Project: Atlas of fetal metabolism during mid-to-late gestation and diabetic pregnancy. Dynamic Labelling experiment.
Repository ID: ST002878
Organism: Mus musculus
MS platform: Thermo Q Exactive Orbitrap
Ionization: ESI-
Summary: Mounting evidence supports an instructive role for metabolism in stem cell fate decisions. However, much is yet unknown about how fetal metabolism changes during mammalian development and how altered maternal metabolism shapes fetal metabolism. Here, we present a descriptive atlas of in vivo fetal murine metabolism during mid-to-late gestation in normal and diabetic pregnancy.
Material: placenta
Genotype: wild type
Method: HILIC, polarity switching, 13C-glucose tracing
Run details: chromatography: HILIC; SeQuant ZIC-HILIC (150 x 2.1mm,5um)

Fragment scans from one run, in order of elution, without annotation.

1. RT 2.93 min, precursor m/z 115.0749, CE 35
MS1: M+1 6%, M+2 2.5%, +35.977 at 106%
{56.9113, 7.0}, {70.9180, 6.2}, {71.0123, 34.4}, {71.0487, 28.8}, {73.0391, 11.6}, {86.9911, 5.6}, {115.0748, 100.0}

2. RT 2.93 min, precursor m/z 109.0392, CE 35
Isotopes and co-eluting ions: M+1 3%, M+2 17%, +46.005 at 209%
{57.3439, 57.5}, {70.6910, 63.3}, {74.3673, 58.7}, {83.0120, 100.0}, {93.8680, 59.1}

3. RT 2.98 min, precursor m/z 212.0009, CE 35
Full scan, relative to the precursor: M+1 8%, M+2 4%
{79.9558, 100.0}, {80.9636, 74.8}, {92.0491, 5.7}, {132.0438, 28.6}, {212.0008, 50.6}

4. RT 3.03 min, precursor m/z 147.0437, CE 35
{53.9842, 44.7}, {59.0123, 97.9}, {61.9869, 56.9}, {147.0442, 100.0}

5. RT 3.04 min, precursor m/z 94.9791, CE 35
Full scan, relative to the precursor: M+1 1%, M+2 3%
{76.9685, 100.0}, {94.9790, 69.9}

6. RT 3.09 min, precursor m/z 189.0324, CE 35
{61.9518, 21.6}, {74.0231, 25.9}, {103.0579, 87.6}, {147.0474, 100.0}

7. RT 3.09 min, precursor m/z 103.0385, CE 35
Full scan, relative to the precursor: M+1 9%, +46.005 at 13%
{59.0124, 100.0}, {73.0280, 12.3}, {103.0385, 38.1}

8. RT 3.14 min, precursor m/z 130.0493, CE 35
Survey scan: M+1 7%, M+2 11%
{58.0284, 8.7}, {88.0388, 100.0}, {130.0494, 12.9}

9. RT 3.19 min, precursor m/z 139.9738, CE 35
{73.0279, 100.0}, {78.9575, 42.1}, {96.0572, 28.5}, {97.0403, 34.5}, {113.9334, 55.0}

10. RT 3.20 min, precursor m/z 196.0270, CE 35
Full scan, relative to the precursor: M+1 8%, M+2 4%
{79.9556, 6.6}, {80.9635, 2.4}, {88.0387, 1.6}, {106.9792, 7.6}, {110.0706, 4.1}, {124.0059, 40.2}, {152.0008, 30.3}, {154.0601, 2.9}, {196.0270, 100.0}

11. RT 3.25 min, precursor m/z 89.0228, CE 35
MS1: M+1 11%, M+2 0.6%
{71.0123, 2.5}, {87.0072, 2.2}, {89.0228, 100.0}

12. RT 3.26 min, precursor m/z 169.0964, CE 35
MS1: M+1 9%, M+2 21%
{58.9945, 3.8}, {71.0125, 6.7}, {88.9707, 4.0}, {125.0964, 7.7}, {151.0487, 4.8}, {161.8859, 4.3}, {169.0969, 100.0}

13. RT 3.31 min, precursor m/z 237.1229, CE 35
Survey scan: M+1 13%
{64.0193, 1.8}, {120.8558, 2.0}, {193.1330, 13.9}, {237.1235, 100.0}

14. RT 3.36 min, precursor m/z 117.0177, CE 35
{59.0125, 19.7}, {60.9916, 21.3}, {71.0487, 36.3}, {73.0279, 100.0}, {75.0268, 15.3}, {99.9242, 53.1}, {117.0176, 24.6}

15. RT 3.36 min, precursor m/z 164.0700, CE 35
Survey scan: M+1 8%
{72.0076, 33.4}, {147.0435, 100.0}, {164.0702, 55.0}

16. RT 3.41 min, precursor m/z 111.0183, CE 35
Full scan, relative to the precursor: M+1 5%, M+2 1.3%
{76.8947, 0.7}, {111.0184, 100.0}

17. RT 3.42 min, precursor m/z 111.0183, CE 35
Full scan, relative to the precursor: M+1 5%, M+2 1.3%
{50.2308, 8.7}, {56.1593, 6.8}, {57.7044, 7.7}, {68.9942, 100.0}, {69.5276, 7.7}, {97.5406, 9.1}

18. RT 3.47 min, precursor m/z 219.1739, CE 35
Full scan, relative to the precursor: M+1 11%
{63.8831, 1.2}, {73.0279, 1.6}, {157.0757, 11.9}, {214.9078, 1.1}, {219.1742, 100.0}

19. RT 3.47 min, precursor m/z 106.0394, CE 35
{53.6399, 1.8}, {56.2168, 1.7}, {59.6729, 2.2}, {62.5724, 1.8}, {64.0178, 7.5}, {65.0130, 14.3}, {73.1103, 1.9}, {73.1824, 2.0}, {74.8623, 2.0}, {81.2327, 2.3}, {106.0395, 100.0}

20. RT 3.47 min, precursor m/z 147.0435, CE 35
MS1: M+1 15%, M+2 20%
{86.0135, 15.1}, {89.0228, 42.5}, {105.8891, 12.4}, {119.0483, 14.5}, {126.8709, 13.1}, {147.0435, 100.0}

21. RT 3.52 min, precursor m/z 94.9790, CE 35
{76.9685, 100.0}, {94.9791, 68.3}

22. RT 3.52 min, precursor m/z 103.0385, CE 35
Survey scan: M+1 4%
{59.0124, 28.5}, {73.0280, 100.0}, {103.0385, 25.7}

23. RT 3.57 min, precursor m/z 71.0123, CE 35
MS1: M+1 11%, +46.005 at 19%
{57.3038, 1.6}, {59.7910, 1.4}, {68.2637, 2.1}, {71.0123, 100.0}

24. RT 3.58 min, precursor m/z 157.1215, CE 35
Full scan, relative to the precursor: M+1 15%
{57.0806, 2.6}, {73.0279, 7.6}, {92.0349, 2.6}, {111.9013, 2.7}, {113.0590, 11.7}, {130.0393, 4.8}, {134.9718, 4.8}, {150.9514, 2.2}, {157.1219, 100.0}

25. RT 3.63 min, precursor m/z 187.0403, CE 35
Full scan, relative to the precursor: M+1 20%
{71.0123, 2.8}, {115.0192, 51.1}, {187.0403, 100.0}

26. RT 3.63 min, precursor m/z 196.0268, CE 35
{63.0120, 8.2}, {79.9558, 15.0}, {101.0530, 9.3}, {110.0710, 100.0}, {124.0058, 28.8}, {152.0013, 12.5}, {154.0603, 57.3}, {172.8257, 9.9}, {196.0264, 65.6}

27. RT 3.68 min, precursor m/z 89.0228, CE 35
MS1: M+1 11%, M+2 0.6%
{66.8954, 0.7}, {68.8940, 0.7}, {71.0122, 2.4}, {87.0073, 2.1}, {89.0228, 100.0}

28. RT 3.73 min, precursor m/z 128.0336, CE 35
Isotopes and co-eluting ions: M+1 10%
{82.0283, 3.3}, {128.0338, 100.0}

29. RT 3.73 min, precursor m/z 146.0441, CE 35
{58.0284, 18.5}, {74.0232, 53.0}, {84.0439, 26.7}, {90.8716, 6.4}, {102.0178, 12.2}, {102.0545, 84.0}, {114.9994, 6.8}, {116.0336, 7.4}, {146.0442, 100.0}

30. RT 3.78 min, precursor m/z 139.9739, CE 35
{51.0640, 35.9}, {73.0279, 100.0}, {75.9916, 40.7}, {78.9575, 52.5}, {125.8438, 38.9}

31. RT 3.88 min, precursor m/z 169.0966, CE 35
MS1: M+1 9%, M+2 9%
{68.0132, 2.2}, {71.0124, 4.6}, {125.0958, 5.1}, {127.0494, 3.2}, {131.0232, 2.3}, {140.9133, 2.0}, {169.0968, 100.0}

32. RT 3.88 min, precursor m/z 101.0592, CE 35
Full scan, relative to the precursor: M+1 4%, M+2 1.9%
{56.9943, 10.6}, {60.9918, 6.9}, {60.9943, 1.0}, {80.0103, 1.6}, {101.0593, 100.0}

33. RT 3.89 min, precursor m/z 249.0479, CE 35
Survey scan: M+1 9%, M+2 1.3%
{61.9869, 100.0}, {93.0330, 6.7}, {137.0229, 10.1}, {164.0702, 5.9}, {188.9377, 7.2}

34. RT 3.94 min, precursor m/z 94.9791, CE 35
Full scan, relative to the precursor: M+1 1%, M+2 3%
{76.9685, 100.0}, {94.9791, 68.4}

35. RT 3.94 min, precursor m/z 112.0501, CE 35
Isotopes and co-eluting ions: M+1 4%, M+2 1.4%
{111.9357, 0.8}, {112.0219, 6.5}, {112.0501, 100.0}

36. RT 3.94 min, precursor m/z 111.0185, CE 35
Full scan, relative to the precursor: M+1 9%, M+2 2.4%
{61.8926, 0.9}, {68.0126, 1.0}, {83.0124, 3.3}, {111.0184, 100.0}

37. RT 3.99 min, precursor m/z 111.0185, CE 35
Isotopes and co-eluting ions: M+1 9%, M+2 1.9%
{60.3688, 11.5}, {68.9943, 100.0}, {85.0278, 16.6}

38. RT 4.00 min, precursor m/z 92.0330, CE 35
{65.0131, 3.2}, {74.0223, 2.1}, {74.9892, 1.2}, {81.0151, 1.0}, {90.0173, 2.0}, {92.0329, 100.0}

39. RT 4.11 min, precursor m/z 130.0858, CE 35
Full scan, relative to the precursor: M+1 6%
{84.0803, 0.6}, {130.0857, 100.0}

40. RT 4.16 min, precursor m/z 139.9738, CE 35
{73.0280, 100.0}, {113.9329, 19.9}

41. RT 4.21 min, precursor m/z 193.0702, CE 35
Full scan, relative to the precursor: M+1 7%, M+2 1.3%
{59.0124, 28.2}, {71.0123, 48.7}, {72.9915, 10.1}, {73.0280, 25.7}, {83.0123, 23.2}, {85.0280, 36.5}, {99.0073, 10.7}, {101.0229, 100.0}, {113.0229, 18.5}, {135.0296, 8.7}, {193.0718, 8.4}

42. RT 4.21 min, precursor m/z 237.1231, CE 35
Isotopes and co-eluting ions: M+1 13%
{59.9581, 1.2}, {130.9391, 1.6}, {137.0703, 1.4}, {147.1527, 1.4}, {157.0117, 8.0}, {162.9965, 1.4}, {193.1331, 17.3}, {197.0042, 2.5}, {197.0426, 1.6}, {237.1235, 100.0}

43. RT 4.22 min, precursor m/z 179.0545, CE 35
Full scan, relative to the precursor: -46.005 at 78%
{56.9942, 31.8}, {75.0072, 93.3}, {149.0542, 35.8}, {179.0541, 100.0}

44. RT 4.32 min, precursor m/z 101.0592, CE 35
{59.0125, 100.0}, {63.9833, 48.5}, {90.5921, 55.6}

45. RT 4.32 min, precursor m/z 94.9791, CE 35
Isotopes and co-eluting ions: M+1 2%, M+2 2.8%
{76.9685, 100.0}, {94.9791, 62.7}

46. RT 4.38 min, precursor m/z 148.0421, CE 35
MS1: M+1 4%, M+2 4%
{52.9646, 4.3}, {59.0909, 4.3}, {60.9739, 7.1}, {74.0232, 7.6}, {84.0439, 4.8}, {86.0508, 5.6}, {100.0389, 71.4}, {126.0571, 6.1}, {148.0419, 100.0}

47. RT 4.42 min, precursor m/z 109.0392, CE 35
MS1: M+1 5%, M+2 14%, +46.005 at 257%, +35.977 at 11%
{52.3767, 19.1}, {60.6096, 14.6}, {65.4597, 17.7}, {67.1918, 18.0}, {71.4786, 16.5}, {78.9575, 61.8}, {82.8841, 16.4}, {83.0123, 100.0}, {91.1859, 24.1}

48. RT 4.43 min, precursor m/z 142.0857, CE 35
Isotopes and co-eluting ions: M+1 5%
{70.9567, 0.9}, {77.0056, 0.9}, {97.0279, 3.4}, {99.9241, 2.2}, {142.0857, 100.0}

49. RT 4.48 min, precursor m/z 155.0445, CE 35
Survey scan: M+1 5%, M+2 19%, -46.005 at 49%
{60.9919, 10.8}, {65.0131, 10.4}, {65.0759, 9.5}, {68.0051, 8.8}, {70.0283, 30.9}, {88.0642, 10.6}, {113.0338, 100.0}, {113.0593, 53.3}, {114.0181, 25.8}, {130.0392, 19.1}, {134.0220, 70.5}, {139.0755, 14.1}

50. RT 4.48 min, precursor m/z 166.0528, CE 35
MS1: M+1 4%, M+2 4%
{79.9557, 37.6}, {80.9636, 2.8}, {166.0527, 100.0}

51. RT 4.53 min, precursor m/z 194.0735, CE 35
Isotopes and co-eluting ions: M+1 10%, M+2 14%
{79.9559, 49.1}, {102.0547, 40.6}, {116.0699, 46.2}, {124.0055, 100.0}, {166.0166, 94.8}

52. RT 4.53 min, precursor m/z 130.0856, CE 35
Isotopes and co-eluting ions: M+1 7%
{130.0654, 0.7}, {130.0857, 100.0}

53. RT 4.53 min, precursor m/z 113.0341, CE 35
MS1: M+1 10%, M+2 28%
{62.0678, 2.2}, {68.9942, 22.0}, {71.9632, 2.3}, {72.9916, 2.7}, {84.0200, 3.5}, {85.0281, 12.8}, {113.0340, 100.0}

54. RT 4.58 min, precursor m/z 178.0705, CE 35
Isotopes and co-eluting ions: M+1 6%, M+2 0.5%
{60.9916, 100.0}, {79.9558, 6.3}, {116.0701, 7.1}

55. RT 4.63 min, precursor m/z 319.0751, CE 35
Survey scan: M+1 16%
{91.1871, 13.9}, {100.0384, 18.6}, {105.2522, 10.3}, {136.7950, 11.7}, {142.3470, 12.8}, {148.0422, 100.0}, {170.2501, 12.0}, {265.5489, 14.0}, {283.2851, 13.7}

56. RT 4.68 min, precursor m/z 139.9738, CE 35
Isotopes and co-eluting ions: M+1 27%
{73.0279, 100.0}, {78.9574, 50.3}, {88.9571, 14.3}, {92.0307, 17.0}, {113.9335, 27.8}

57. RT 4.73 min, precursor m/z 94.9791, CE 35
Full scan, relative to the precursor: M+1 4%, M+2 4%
{76.9685, 100.0}, {94.9790, 56.1}

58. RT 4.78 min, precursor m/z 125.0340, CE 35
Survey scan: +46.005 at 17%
{81.0443, 100.0}, {94.9795, 5.3}, {125.0340, 14.3}

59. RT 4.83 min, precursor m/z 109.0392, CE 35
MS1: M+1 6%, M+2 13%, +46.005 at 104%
{67.0284, 25.7}, {76.9509, 20.1}, {83.0121, 100.0}, {83.0488, 22.4}

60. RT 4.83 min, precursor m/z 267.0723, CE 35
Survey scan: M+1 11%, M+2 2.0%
{135.0296, 100.0}, {267.0724, 16.7}

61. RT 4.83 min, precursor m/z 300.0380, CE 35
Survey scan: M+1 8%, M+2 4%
{96.9586, 53.8}, {116.0700, 4.1}, {138.9690, 72.2}, {180.9798, 18.9}, {198.9904, 100.0}, {300.0381, 46.0}

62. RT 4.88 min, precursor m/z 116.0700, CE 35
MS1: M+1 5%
{59.9838, 22.1}, {71.0125, 2.5}, {86.0231, 4.6}, {88.0391, 3.2}, {116.0700, 100.0}

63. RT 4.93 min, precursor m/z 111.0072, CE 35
{68.9943, 100.0}, {69.0331, 12.8}, {71.0241, 11.0}, {72.9917, 15.2}, {85.0281, 61.8}

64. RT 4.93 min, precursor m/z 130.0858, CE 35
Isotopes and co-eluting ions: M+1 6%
{58.0282, 0.6}, {65.0131, 1.8}, {68.0207, 1.2}, {88.0390, 1.1}, {130.0858, 100.0}

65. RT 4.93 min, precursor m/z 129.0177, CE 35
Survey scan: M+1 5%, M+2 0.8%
{57.0331, 35.3}, {58.9924, 44.7}, {67.0174, 100.0}, {68.9942, 34.0}, {71.0122, 5.7}, {83.0124, 5.6}, {85.0279, 18.5}, {129.0173, 11.0}

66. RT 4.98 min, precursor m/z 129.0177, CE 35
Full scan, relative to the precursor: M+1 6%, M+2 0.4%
{71.0124, 9.1}, {74.0232, 7.1}, {87.0435, 12.5}, {87.0546, 7.1}, {88.0388, 100.0}

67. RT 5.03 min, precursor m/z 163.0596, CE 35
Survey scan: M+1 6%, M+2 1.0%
{59.0124, 6.5}, {71.0123, 36.0}, {73.0280, 5.5}, {83.0123, 14.7}, {85.0279, 18.3}, {89.0228, 7.6}, {101.0228, 100.0}, {113.0228, 34.3}, {131.0333, 9.9}, {163.0597, 56.9}

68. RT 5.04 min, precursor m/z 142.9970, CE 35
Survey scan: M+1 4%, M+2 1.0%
{56.9944, 77.2}, {70.9407, 20.4}, {71.0124, 44.3}, {71.0485, 33.6}, {83.0488, 64.5}, {87.0071, 30.5}, {88.0387, 99.8}, {101.0593, 68.8}, {101.0704, 46.9}, {115.0022, 64.3}, {118.0393, 100.0}, {127.0022, 27.2}, {136.9649, 26.9}

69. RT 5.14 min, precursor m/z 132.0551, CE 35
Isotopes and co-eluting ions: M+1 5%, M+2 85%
{91.0285, 13.0}, {93.8778, 12.9}, {111.9922, 12.7}, {115.9191, 100.0}

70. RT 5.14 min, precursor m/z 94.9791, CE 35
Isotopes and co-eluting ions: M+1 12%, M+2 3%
{76.9685, 100.0}, {94.9791, 59.8}

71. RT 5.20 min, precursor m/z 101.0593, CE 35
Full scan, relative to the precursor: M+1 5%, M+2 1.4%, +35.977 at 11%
{50.6503, 38.9}, {53.6427, 41.6}, {59.0124, 50.1}, {73.0279, 100.0}, {76.0910, 44.3}, {76.3365, 46.3}

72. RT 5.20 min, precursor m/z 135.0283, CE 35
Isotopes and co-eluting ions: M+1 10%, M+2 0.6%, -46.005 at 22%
{72.9916, 14.9}, {75.0072, 100.0}, {117.0177, 9.8}, {135.0282, 75.4}

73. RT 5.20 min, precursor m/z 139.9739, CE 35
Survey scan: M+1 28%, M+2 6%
{73.0280, 100.0}, {78.9575, 76.6}, {79.9557, 29.7}, {95.9839, 31.2}, {113.9332, 56.5}

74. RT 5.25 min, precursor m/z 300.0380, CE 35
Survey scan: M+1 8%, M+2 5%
{78.9175, 6.1}, {96.9586, 55.4}, {138.9690, 75.5}, {180.9797, 20.1}, {198.9903, 100.0}, {300.0381, 43.1}

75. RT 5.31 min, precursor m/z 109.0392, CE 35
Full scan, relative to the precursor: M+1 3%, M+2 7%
{55.1221, 11.8}, {55.7593, 10.4}, {71.0122, 13.7}, {83.0123, 100.0}

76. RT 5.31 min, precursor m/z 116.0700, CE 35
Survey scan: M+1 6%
{116.0701, 100.0}

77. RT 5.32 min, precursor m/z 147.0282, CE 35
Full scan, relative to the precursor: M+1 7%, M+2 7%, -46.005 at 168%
{51.9136, 20.2}, {59.0122, 33.7}, {65.0261, 25.0}, {71.0121, 28.6}, {75.0075, 25.4}, {85.0277, 45.8}, {87.0071, 49.4}, {87.8735, 23.4}, {89.0229, 23.8}, {129.0177, 42.9}, {147.0280, 100.0}

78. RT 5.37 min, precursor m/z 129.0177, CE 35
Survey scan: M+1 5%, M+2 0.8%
{55.0173, 4.5}, {57.0331, 31.4}, {58.9923, 88.8}, {67.0174, 84.6}, {68.9941, 82.0}, {71.0122, 16.1}, {83.0123, 8.8}, {85.0279, 100.0}, {96.8925, 4.3}, {99.0070, 9.9}, {129.0175, 20.9}

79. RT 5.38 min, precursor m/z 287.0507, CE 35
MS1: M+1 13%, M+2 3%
{111.0183, 100.0}

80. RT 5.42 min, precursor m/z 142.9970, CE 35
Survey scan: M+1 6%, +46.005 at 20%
{56.9943, 47.6}, {71.0122, 55.5}, {81.9456, 16.4}, {83.0487, 35.1}, {87.0073, 14.8}, {101.0591, 73.0}, {108.9750, 17.7}, {115.0017, 40.1}, {118.0395, 100.0}

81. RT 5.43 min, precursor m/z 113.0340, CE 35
{63.0828, 11.1}, {68.9941, 100.0}, {85.0277, 31.7}, {94.9789, 21.4}, {113.0339, 23.2}

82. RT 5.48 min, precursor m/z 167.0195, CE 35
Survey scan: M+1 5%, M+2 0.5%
{69.0079, 2.7}, {96.0188, 8.2}, {124.0136, 63.7}, {167.0195, 100.0}

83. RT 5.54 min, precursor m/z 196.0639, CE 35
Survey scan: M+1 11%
{76.9393, 4.5}, {78.9576, 14.0}, {79.9558, 14.1}, {107.8665, 4.1}, {151.0080, 5.1}, {152.0375, 7.4}, {160.8404, 5.9}, {190.2240, 4.9}, {196.0633, 100.0}

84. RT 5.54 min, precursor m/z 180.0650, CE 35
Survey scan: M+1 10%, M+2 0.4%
{72.0075, 31.1}, {93.0330, 23.9}, {106.0409, 4.8}, {119.0486, 63.8}, {163.0385, 100.0}, {180.0650, 90.9}

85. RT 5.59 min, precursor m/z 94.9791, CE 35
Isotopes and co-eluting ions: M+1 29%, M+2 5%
{76.9685, 100.0}, {94.9791, 60.0}

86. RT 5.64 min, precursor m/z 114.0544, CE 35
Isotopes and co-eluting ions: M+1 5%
{66.0335, 1.6}, {86.0232, 1.1}, {114.0544, 100.0}

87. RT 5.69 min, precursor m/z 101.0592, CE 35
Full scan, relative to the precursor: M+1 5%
{59.0123, 100.0}, {66.4153, 34.3}, {66.8109, 29.6}, {69.6967, 41.3}, {73.0282, 44.1}, {76.1005, 34.0}, {91.1847, 39.5}

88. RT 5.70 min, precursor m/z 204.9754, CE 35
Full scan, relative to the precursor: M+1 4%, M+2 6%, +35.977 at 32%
{69.0079, 10.8}, {96.0188, 84.0}, {106.9638, 4.2}, {123.0055, 8.9}, {124.0137, 8.5}, {142.0243, 10.5}, {166.0117, 100.0}, {176.9806, 22.2}, {204.9756, 13.6}

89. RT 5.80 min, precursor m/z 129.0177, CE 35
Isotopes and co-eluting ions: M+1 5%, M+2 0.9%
{57.0332, 35.4}, {58.9924, 94.1}, {67.0174, 100.0}, {68.9942, 74.4}, {71.0124, 16.4}, {83.0120, 6.1}, {85.0278, 24.9}, {129.0176, 12.0}

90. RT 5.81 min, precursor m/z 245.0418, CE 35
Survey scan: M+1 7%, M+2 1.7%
{78.9575, 39.4}, {152.9942, 100.0}, {171.0049, 51.5}, {245.0422, 49.3}

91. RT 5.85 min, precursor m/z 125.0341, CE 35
{68.0284, 4.7}, {70.1011, 4.2}, {81.0443, 100.0}, {125.0340, 15.3}
